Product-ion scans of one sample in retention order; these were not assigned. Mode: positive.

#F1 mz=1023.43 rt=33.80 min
441.30:15 442.36:6 536.43:6 554.38:12 572.37:5 582.45:11 667.47:15 668.49:6 671.53:30 672.48:7 681.59:8 685.51:100 686.47:33 687.46:6 794.66:6 873.65:5 891.69:12 892.68:5 909.69:13 1004.79:47 1005.78:26 1006.79:6

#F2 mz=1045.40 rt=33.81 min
391.37:41 463.31:88 464.32:23 481.34:19 482.29:13 594.40:48 595.36:13 693.47:26 707.54:89 708.51:26 728.56:35 729.64:18 800.57:100 801.59:37 814.58:18 901.73:17 931.75:37 932.70:20 972.84:21 973.79:15 1016.77:13 1026.77:16

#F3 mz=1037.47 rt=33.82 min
441.35:14 442.33:6 483.45:4 554.41:10 572.36:4 578.53:4 596.53:9 597.43:4 667.49:16 668.51:9 685.51:100 686.50:28 695.57:4 792.67:4 877.70:5 905.73:9 906.71:5 923.71:13 924.73:5 1018.80:32 1019.82:18 1020.78:7

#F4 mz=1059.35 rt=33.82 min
391.34:40 463.31:89 464.30:18 481.31:23 594.38:44 671.57:13 672.60:12 707.52:90 708.48:27 742.59:35 743.64:19 814.61:100 815.61:46 816.65:15 832.58:19 915.76:17 945.69:28 946.65:17 986.83:18 987.86:19 1030.89:20 1040.85:19

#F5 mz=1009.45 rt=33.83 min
427.32:7 441.33:19 469.34:9 540.35:9 639.49:9 653.45:17 657.50:33 658.52:11 667.48:7 671.51:100 672.49:34 673.51:6 685.53:30 686.51:9 849.73:12 877.65:10 891.67:7 895.68:8 909.73:11 972.77:7 990.80:64 991.78:29

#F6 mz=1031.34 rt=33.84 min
377.33:17 391.36:49 449.27:36 463.30:84 464.35:16 481.33:26 580.39:20 594.40:52 679.44:32 693.49:77 694.54:20 707.48:27 728.61:29 729.63:16 786.56:39 800.58:100 801.59:22 818.65:20 931.70:38 932.78:27 958.80:37 959.78:24

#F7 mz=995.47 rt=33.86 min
427.28:17 441.29:11 455.34:9 494.32:7 540.31:10 568.45:14 639.52:17 640.46:7 643.47:28 657.46:100 658.45:30 671.49:47 672.54:15 764.50:7 766.60:10 835.66:10 863.63:11 877.69:9 895.70:11 896.80:7 976.77:59 977.73:28

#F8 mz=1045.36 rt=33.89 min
391.34:63 392.35:15 463.34:99 464.29:18 481.29:31 594.40:50 595.40:21 693.49:27 707.49:85 708.55:19 728.64:31 729.59:15 800.58:100 801.57:34 814.63:26 901.80:18 931.71:39 945.70:16 946.74:15 972.83:25 973.83:20 1026.80:17

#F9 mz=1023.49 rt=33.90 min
423.36:6 441.32:23 508.42:5 536.35:5 554.40:11 555.35:7 572.39:5 582.44:14 663.63:6 667.48:15 668.56:9 671.52:30 672.53:12 685.54:100 686.51:33 687.50:7 794.71:10 863.73:11 891.66:14 909.74:7 1004.81:45 1005.82:24

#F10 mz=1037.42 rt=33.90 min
441.31:12 465.38:4 536.42:7 554.42:9 596.50:10 667.54:13 668.56:6 685.47:100 686.49:30 687.49:5 695.51:7 792.60:4 808.66:5 809.70:5 877.71:6 878.78:5 905.73:10 923.71:14 924.71:5 1018.80:35 1019.81:16 1020.74:6

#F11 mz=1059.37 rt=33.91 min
391.34:46 463.36:73 464.35:20 481.31:22 594.38:44 595.40:13 671.56:12 707.50:76 708.47:20 742.60:33 743.56:18 814.59:100 815.56:29 816.60:11 832.68:13 915.77:10 945.72:34 946.69:15 986.80:19 987.78:13 1030.85:11 1040.83:11

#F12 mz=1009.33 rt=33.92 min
427.37:7 441.31:17 554.45:12 582.46:7 653.51:16 654.46:8 657.49:38 658.44:9 671.48:100 672.45:26 681.54:9 685.49:24 686.52:8 778.50:7 780.59:10 849.65:8 877.65:10 909.69:9 972.71:9 990.78:49 991.75:28 992.75:7

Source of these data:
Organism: Actinobacteria
Acquired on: amaZon ETD
Preparation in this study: 1 L cultures in IPS-2 medium extracted with EtOAc or BuOH; 100 ug analysed by LC-MS/MS on amaZon ETD ion trap.
Run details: extract: butanol; method: amaZon ETD ion trap; strain: CNX657; medium: IPS-2
Dataset: actinomycete CNQ796, CNQ027, CNP993, CNP994, CNT335, CNX449, CNX657 extracts
